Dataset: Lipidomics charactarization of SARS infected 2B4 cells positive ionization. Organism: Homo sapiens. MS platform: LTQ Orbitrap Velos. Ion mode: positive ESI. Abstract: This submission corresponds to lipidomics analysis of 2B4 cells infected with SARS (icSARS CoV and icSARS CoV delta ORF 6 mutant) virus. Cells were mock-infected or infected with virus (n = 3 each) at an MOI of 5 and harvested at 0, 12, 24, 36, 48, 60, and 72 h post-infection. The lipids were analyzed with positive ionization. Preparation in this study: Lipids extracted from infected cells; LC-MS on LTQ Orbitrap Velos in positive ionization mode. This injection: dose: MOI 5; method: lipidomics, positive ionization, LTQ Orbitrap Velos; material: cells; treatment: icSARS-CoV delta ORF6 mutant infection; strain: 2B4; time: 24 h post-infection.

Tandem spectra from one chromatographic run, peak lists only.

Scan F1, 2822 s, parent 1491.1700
DOMINANT (above 70% of base peak): 746.6295 / 747.6426 | MAJOR (30-70%): 744.6331 / 745.6483 | MINOR (10-30%): 759.6603 / 760.6816 | TRACE (below 10%): 704.7689 / 718.7971 / 719.6941 / 721.6860 / 731.6224 / 748.4786 / 758.6934 / 761.6722 / 770.7461 / 771.7069 / 772.7587 / 773.6908 / 774.9047 / 786.7938 / 832.8059 / 870.5881 / 927.7886 / 928.8073 / 929.8156 / 930.7533 / 1432.1558

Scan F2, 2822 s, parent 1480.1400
DOMINANT (above 70% of base peak): 719.6368 / 720.6944 / 761.6591 | MAJOR (30-70%): 718.6370 / 734.6383 / 746.6428 / 760.6391 / 762.6381 | MINOR (10-30%): 733.7363 / 735.6620 / 744.6915 / 745.6129 / 748.6531 / 774.7303 / 775.6295 / 1421.1687 | TRACE (below 10%): 706.6469 / 732.6476 / 736.6804 / 747.6686 / 749.7563 / 750.6506 / 759.7469 / 763.6613 / 776.7153 / 788.6824 / 902.6930 / 903.8557 / 917.7980 / 918.7339 / 929.7867 / 943.7046 / 944.6993 / 945.6609 / 957.8131 / 1422.3296

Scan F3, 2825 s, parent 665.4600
DOMINANT (above 70% of base peak): 496.2646 / 497.2673 | MAJOR (30-70%): 553.3300 | MINOR (10-30%): 440.2033 / 441.2049 / 495.2617 / 552.3270 / 609.3925 | TRACE (below 10%): 439.2001 / 446.0282 / 446.9806 / 473.4412 / 487.2793 / 532.9149 / 551.3206 / 608.3835

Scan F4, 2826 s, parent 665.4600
DOMINANT (above 70% of base peak): 609.4457 | MINOR (10-30%): 553.4183 / 608.5472 | TRACE (below 10%): 552.4232 / 607.5919 / 610.1625

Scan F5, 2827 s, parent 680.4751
DOMINANT (above 70% of base peak): 624.4691 | MAJOR (30-70%): 663.4529 | MINOR (10-30%): 184.1175 / 324.3383 / 623.5801 / 662.6609 | TRACE (below 10%): 213.1776 / 262.2966 / 291.7762 / 297.3698 / 305.2638 / 306.3675 / 322.0559 / 323.3274 / 331.0927 / 344.1424 / 368.2644 / 393.2138 / 495.4805 / 500.4047 / 519.3316 / 535.5688 / 543.3855 / 554.5894 / 556.5783 / 557.5663 / 560.5617 / 567.5183 / 568.3957 / 582.6893 / 603.5774 / 606.4683 / 625.7305 / 652.6917 / 664.0696 / 672.3739

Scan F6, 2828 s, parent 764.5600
DOMINANT (above 70% of base peak): 184.0719 | MINOR (10-30%): 185.0756 / 186.0763 | TRACE (below 10%): 124.9991 / 187.0797 / 188.0814 / 280.2971 / 378.2755 / 387.2856

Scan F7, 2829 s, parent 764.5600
DOMINANT (above 70% of base peak): 378.2465 | MAJOR (30-70%): 387.2898 | MINOR (10-30%): 184.0127 / 623.5457 / 746.6022 | TRACE (below 10%): 185.0308 / 186.0231 / 187.0099 / 280.2931 / 359.3146 / 361.2676 / 373.3242 / 378.8831 / 392.3441 / 404.2891 / 406.3405 / 510.3290 / 579.6384 / 609.6171 / 705.4973

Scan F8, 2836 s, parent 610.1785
DOMINANT (above 70% of base peak): 355.0666 | MAJOR (30-70%): 285.0073 | MINOR (10-30%): 149.0436 / 221.0824 / 239.0928 / 281.0488 / 299.0593 | TRACE (below 10%): 91.0567 / 167.0539 / 225.0410 / 266.9964 / 268.9759 / 344.9735 / 359.0263 / 373.0771 / 400.9813 / 415.0329 / 418.9917 / 440.2028 / 441.2057 / 489.0512 / 496.2650 / 497.2677 / 498.2699 / 553.3313

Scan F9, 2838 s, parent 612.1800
DOMINANT (above 70% of base peak): 357.0643 | MAJOR (30-70%): 221.0824 / 285.0071 / 355.0666 / 356.0673 | MINOR (10-30%): 149.0435 / 223.0786 / 239.0926 / 281.0486 / 283.0458 / 286.0073 / 287.0043 / 299.0590 / 301.0569 / 402.9786 | TRACE (below 10%): 91.0567 / 151.0404 / 167.0536 / 222.0830 / 225.0403 / 240.0942 / 241.0898 / 268.9755 / 279.2673 / 282.0497 / 300.0589 / 344.9734 / 346.9718 / 400.9764 / 401.9793 / 415.0314 / 416.0334 / 417.0312 / 418.9912 / 419.9908 / 420.9887

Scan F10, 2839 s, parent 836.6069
DOMINANT (above 70% of base peak): 184.0108 / 651.5770 | MINOR (10-30%): 776.5745 | TRACE (below 10%): 184.9162 / 524.4015 / 552.4794 / 652.5075 / 653.5422 / 777.5989

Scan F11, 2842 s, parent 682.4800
DOMINANT (above 70% of base peak): 264.2701 / 502.6075 | MAJOR (30-70%): 520.6113 / 536.5515 / 558.5087 / 665.5891 | MINOR (10-30%): 266.2226 / 345.2598 / 504.5680 / 595.0385 / 664.3868 / 673.6262 | TRACE (below 10%): 147.0186 / 279.2280 / 283.1314 / 311.2027 / 325.2034 / 333.3609 / 346.7815 / 375.3397 / 385.3188 / 441.2015 / 442.2185 / 486.1330 / 497.3658 / 535.7027 / 549.4783 / 557.5428 / 576.2577 / 585.5790 / 602.4642 / 622.4346 / 625.5250 / 626.4111 / 666.6762 / 671.6718

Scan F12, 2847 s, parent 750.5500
DOMINANT (above 70% of base peak): 364.2783 / 390.2970 | MAJOR (30-70%): 184.0752 / 387.2994 / 392.3136 / 732.6052 | MINOR (10-30%): 185.0602 / 359.2704 / 361.2897 / 609.5800 | TRACE (below 10%): 186.0669 / 187.0783 / 365.3536 / 366.3577 / 391.2865 / 510.4556 / 663.6091

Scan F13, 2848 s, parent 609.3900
DOMINANT (above 70% of base peak): 497.2678 | MAJOR (30-70%): 440.2029 / 441.2055 / 496.2651 | TRACE (below 10%): 130.9876 / 209.8444 / 238.1839 / 303.2382 / 313.9270 / 379.1812 / 383.1359 / 384.1402 / 385.1445 / 439.2002 / 495.2614 / 553.3310 / 558.5229

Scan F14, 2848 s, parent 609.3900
DOMINANT (above 70% of base peak): 355.0799 / 553.3518 | MINOR (10-30%): 552.3890 | TRACE (below 10%): 221.0399 / 266.9980 / 281.0392 / 371.0824 / 415.0376 / 489.0845 / 496.3036 / 497.2795 / 551.4335 / 554.0529 / 577.1218 / 593.1562

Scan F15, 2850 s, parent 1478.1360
DOMINANT (above 70% of base peak): 718.6418 / 760.6683 | MAJOR (30-70%): 746.6583 | MINOR (10-30%): 732.6339 / 734.6627 / 744.6636 / 774.6653 | TRACE (below 10%): 706.7520 / 719.7198 / 720.6574 / 733.6732 / 745.7512 / 747.7554 / 748.7498 / 758.6651 / 760.0046 / 761.3019 / 772.7845 / 845.8020 / 884.7290 / 901.7992 / 915.6553 / 917.7866 / 943.8040 / 1419.1663

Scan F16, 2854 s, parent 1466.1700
DOMINANT (above 70% of base peak): 720.6406 / 746.6445 | MINOR (10-30%): 719.6345 / 734.6537 / 747.6451 / 748.6483 / 760.6669 | TRACE (below 10%): 706.5962 / 718.5852 / 721.6549 / 722.6033 / 732.6570 / 733.6738 / 735.7806 / 744.7507 / 745.6407 / 761.7059 / 762.7471 / 774.7780 / 805.7671 / 831.7546 / 844.5511 / 870.7250 / 901.7596 / 902.7585 / 903.7170 / 929.7283 / 930.7812 / 931.7593 / 1407.2728

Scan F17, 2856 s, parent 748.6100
DOMINANT (above 70% of base peak): 184.0315 | MINOR (10-30%): 185.0233 / 186.0077 | TRACE (below 10%): 364.2480 / 385.2925 / 705.6123 / 730.5751

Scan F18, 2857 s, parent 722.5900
DOMINANT (above 70% of base peak): 184.0284 | MAJOR (30-70%): 185.0176 / 663.4791 | MINOR (10-30%): 186.0210 | TRACE (below 10%): 359.2636 / 364.2615 / 607.4323 / 704.6823 / 705.6057

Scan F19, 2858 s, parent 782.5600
DOMINANT (above 70% of base peak): 184.0318 / 627.5733 / 723.5476 | MAJOR (30-70%): 641.6000 | MINOR (10-30%): 599.5366 | TRACE (below 10%): 341.3081 / 392.3568 / 496.4085 / 577.6935 / 628.2232 / 722.5997 / 724.4546

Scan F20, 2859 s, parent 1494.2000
DOMINANT (above 70% of base peak): 747.6514 | MAJOR (30-70%): 746.6566 / 748.6422 | MINOR (10-30%): 720.6074 / 734.5933 / 760.6033 / 761.6429 / 762.6667 / 774.6439 | TRACE (below 10%): 719.7003 / 721.6581 / 722.7178 / 733.7299 / 745.8381 / 749.6238 / 772.6703 / 773.6812 / 775.6706 / 776.6408 / 787.7491 / 788.6725 / 832.7118 / 929.6438 / 930.7101 / 931.7863 / 957.7120 / 1435.1769

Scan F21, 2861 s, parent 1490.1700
DOMINANT (above 70% of base peak): 746.6617 | MAJOR (30-70%): 744.6521 | MINOR (10-30%): 758.6516 / 760.6871 / 772.6798 | TRACE (below 10%): 718.7019 / 720.6501 / 732.7048 / 745.6636 / 747.6399 / 770.6215 / 771.5703 / 784.6631 / 786.7379 / 831.7554 / 868.7018 / 927.7249 / 929.7321 / 1431.2072

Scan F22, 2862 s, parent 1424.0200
DOMINANT (above 70% of base peak): 718.5846 / 720.7238 | MAJOR (30-70%): 706.6984 / 721.6465 | MINOR (10-30%): 678.6472 / 703.7687 / 704.7562 / 705.6334 / 732.6766 / 734.7434 / 746.6688 / 901.8284 / 903.7338 / 904.7859 / 1365.2297 | TRACE (below 10%): 482.4460 / 679.6882 / 680.5421 / 690.4877 / 692.7784 / 719.6461 / 722.3431 / 787.6470 / 805.5790 / 816.6428 / 858.6547 / 886.7212 / 889.7422 / 902.8474 / 929.7714 / 1405.8210 / 1407.3024

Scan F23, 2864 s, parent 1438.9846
DOMINANT (above 70% of base peak): 720.6698 / 721.6477 | MAJOR (30-70%): 718.6483 / 719.6637 | MINOR (10-30%): 734.6317 / 747.7472 / 902.7821 / 1380.1667 | TRACE (below 10%): 478.3459 / 692.6773 / 693.6694 / 705.8071 / 707.6066 / 722.3472 / 732.7201 / 733.7446 / 735.8177 / 746.6609 / 749.6895 / 760.8728 / 844.8928 / 901.7821 / 903.8165 / 904.7567 / 930.7211

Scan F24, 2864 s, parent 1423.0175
DOMINANT (above 70% of base peak): 720.7056 | MAJOR (30-70%): 703.6420 / 718.6787 / 903.8215 | MINOR (10-30%): 704.7203 / 705.6965 / 719.6053 / 734.6495 / 744.6934 / 901.7448 | TRACE (below 10%): 676.5204 / 677.6160 / 679.7799 / 690.7317 / 716.6286 / 721.4834 / 733.5802 / 745.5254 / 746.6609 / 887.7053 / 902.8486 / 1364.1448

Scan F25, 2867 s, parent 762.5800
DOMINANT (above 70% of base peak): 184.0334 | MINOR (10-30%): 185.0146 / 186.0353 | TRACE (below 10%): 378.2306 / 577.5229

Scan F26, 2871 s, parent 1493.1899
DOMINANT (above 70% of base peak): 746.6775 / 747.6772 | MINOR (10-30%): 760.6620 / 761.6998 | TRACE (below 10%): 719.7145 / 720.6542 / 721.7209 / 732.6721 / 733.7138 / 734.7649 / 745.7162 / 748.6832 / 749.7072 / 772.7365 / 773.6843 / 774.7079 / 775.8640 / 786.8016 / 787.7821 / 903.7720 / 929.7764 / 930.8481 / 1434.2107

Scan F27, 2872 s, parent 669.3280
DOMINANT (above 70% of base peak): 295.2520 / 652.2421 | MINOR (10-30%): 339.9754 / 613.4385 | TRACE (below 10%): 277.2391 / 296.0556 / 544.6014 / 557.4500 / 611.4984 / 612.4579 / 650.8431

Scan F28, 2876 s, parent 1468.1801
DOMINANT (above 70% of base peak): 721.6305 / 747.6435 | MAJOR (30-70%): 720.6224 / 722.6190 / 746.6620 / 748.6486 | MINOR (10-30%): 734.6350 / 735.6553 / 761.6628 / 762.6169 / 1409.1860 | TRACE (below 10%): 719.7362 / 723.7059 / 736.6616 / 749.6588 / 750.5890 / 760.6487 / 806.7632 / 832.8201 / 903.7412 / 904.6584 / 905.6742 / 929.7336 / 930.6990 / 931.6945 / 1408.4890

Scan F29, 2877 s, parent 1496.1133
DOMINANT (above 70% of base peak): 747.6710 / 748.6636 / 749.7124 | MAJOR (30-70%): 746.6420 / 750.7042 / 761.6467 / 762.6495 | MINOR (10-30%): 720.6782 / 721.6091 / 722.6801 / 734.6313 / 735.7145 / 736.6913 / 760.6671 / 774.7084 / 775.6847 / 776.7445 / 1437.2269 | TRACE (below 10%): 723.7001 / 763.7389 / 764.7466 / 772.7829 / 773.7280 / 789.6252 / 790.7343 / 874.5931 / 904.8439 / 905.8563 / 931.0564 / 931.8065 / 932.7836 / 933.7896 / 957.7589 / 958.7260 / 959.7617 / 1436.3501

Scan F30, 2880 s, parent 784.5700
DOMINANT (above 70% of base peak): 184.0359 | MINOR (10-30%): 724.5620 / 725.5536 | TRACE (below 10%): 185.0384 / 599.5551 / 600.5299 / 601.6411 / 628.6108 / 629.5982 / 643.6115 / 659.6237 / 723.5720

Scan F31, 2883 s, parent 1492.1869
DOMINANT (above 70% of base peak): 746.6676 | MINOR (10-30%): 760.6868 / 772.6799 | TRACE (below 10%): 720.6649 / 734.7665 / 744.7139 / 745.6915 / 747.6281 / 748.7209 / 759.7793 / 786.7911 / 831.8088 / 870.7461 / 929.7393 / 1433.2235

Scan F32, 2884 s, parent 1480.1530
DOMINANT (above 70% of base peak): 720.6248 | MAJOR (30-70%): 734.6135 / 746.6321 / 760.6168 | MINOR (10-30%): 774.6154 / 943.7562 | TRACE (below 10%): 718.5779 / 719.6394 / 721.6461 / 732.5758 / 733.5757 / 735.7585 / 747.5978 / 748.6954 / 759.5877 / 761.6154 / 762.6305 / 805.7544 / 903.7736 / 917.7042 / 929.6650 / 1421.1128

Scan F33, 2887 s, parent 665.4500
DOMINANT (above 70% of base peak): 609.4280 | MINOR (10-30%): 553.3726 / 608.4988 | TRACE (below 10%): 552.3980 / 607.6408 / 610.1298

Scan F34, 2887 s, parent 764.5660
DOMINANT (above 70% of base peak): 378.2719 | MAJOR (30-70%): 184.0303 / 387.2906 / 623.5454 | MINOR (10-30%): 185.0201 / 186.0561 / 404.3347 / 406.3815 / 746.6476 | TRACE (below 10%): 187.0777 / 280.3413 / 359.2607 / 361.3837 / 373.3116 / 376.3584 / 379.2358 / 386.3874 / 388.2286 / 392.3048 / 426.2828 / 510.3988 / 524.4445 / 577.6635 / 579.5366 / 609.8329 / 624.8939 / 663.5612 / 705.5330 / 721.6308 / 745.9399

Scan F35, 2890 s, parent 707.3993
DOMINANT (above 70% of base peak): 351.3535 / 690.3283 | MAJOR (30-70%): 184.0268 / 321.9857 | MINOR (10-30%): 333.3392 | TRACE (below 10%): 185.0204 / 277.3164 / 566.5673 / 583.5910 / 688.8417

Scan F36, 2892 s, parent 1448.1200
DOMINANT (above 70% of base peak): 746.5487 | MAJOR (30-70%): 714.5248 / 716.6498 / 745.5923 / 758.6241 / 885.6489 / 927.7491 | MINOR (10-30%): 702.5632 / 704.5846 / 730.6355 / 732.6901 / 744.6033 / 870.7405 / 871.5648 / 904.6781 / 928.6353 / 930.5574 | TRACE (below 10%): 690.4919 / 703.5856 / 718.5808 / 734.6979 / 742.5687 / 757.3239

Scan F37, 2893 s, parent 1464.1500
DOMINANT (above 70% of base peak): 746.6337 | MAJOR (30-70%): 718.5906 / 720.6233 / 744.5990 | MINOR (10-30%): 732.6844 / 760.6113 | TRACE (below 10%): 480.3766 / 704.5623 / 719.5880 / 734.6572 / 745.5573 / 747.4676 / 758.6436 / 842.7026 / 901.6564 / 903.6355 / 927.7156 / 929.6732 / 944.6881 / 1405.2264

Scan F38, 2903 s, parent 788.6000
DOMINANT (above 70% of base peak): 184.0043 | MINOR (10-30%): 185.0059 / 603.5678 | TRACE (below 10%): 186.0085 / 513.3581 / 729.5289

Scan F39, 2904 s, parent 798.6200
DOMINANT (above 70% of base peak): 184.0049 | MINOR (10-30%): 184.9819 / 755.5312 | TRACE (below 10%): 185.9990 / 414.2654 / 657.5887 / 664.4888 / 675.5682 / 738.5762 / 739.4975

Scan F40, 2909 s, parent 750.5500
DOMINANT (above 70% of base peak): 364.2740 / 390.2947 | MAJOR (30-70%): 184.0350 / 387.3016 / 392.3118 / 732.5945 | MINOR (10-30%): 185.0343 / 359.2858 / 361.2866 / 609.5538 / 707.5623 | TRACE (below 10%): 186.0409 / 187.0104 / 266.2492 / 292.3031 / 365.2925 / 366.2637 / 386.2728 / 412.3245 / 510.3898
